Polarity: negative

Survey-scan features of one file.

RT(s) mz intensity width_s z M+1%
134 112.984 3.0e0 5 - -
134 115.922 3.0e0 6 - -
136 1473.982 6.1e0 2 - -
137 102.949 2.2e1 13 - -
137 146.941 6.1e0 4 - -
137 145.937 5.1e0 5 - -
138 698.056 8.1e0 4 - -
138 1320.413 7.1e0 4 - -
138 1014.311 7.1e0 3 - -
139 659.230 1.0e1 4 - -
139 159.895 5.1e0 6 - -
139 181.053 3.0e0 5 - -
139 574.090 1.0e1 4 - -
140 134.992 9.1e0 3 - -
140 494.090 6.1e0 3 - -
140 118.987 6.1e0 4 - -
142 162.983 9.5e0 12 - -
142 103.914 9.1e0 5 - -
142 819.295 5.1e0 6 - -
142 138.037 5.1e0 4 - -
142 101.030 4.9e0 2 - -
143 102.946 1.5e1 8 - -
143 612.148 1.3e1 4 - -
143 178.977 5.9e0 4 - -
143 115.922 6.1e0 6 - -
144 620.037 5.1e0 4 - -
145 119.049 2.3e1 2 - -
145 422.029 1.2e1 3 - -
145 667.058 4.1e0 5 - -
146 147.046 2.1e1 3 - -
148 206.975 1.3e1 6 - -
148 667.058 4.1e0 5 - -
148 611.141 2.7e1 5 - -
148 102.950 1.5e1 9 - -
149 613.166 6.7e0 4 - -
149 164.887 3.0e0 2 - -
149 396.038 7.1e0 4 - -
149 1852.611 2.0e0 3 - -
150 152.903 1.0e1 4 - -
150 376.062 5.1e0 5 - -
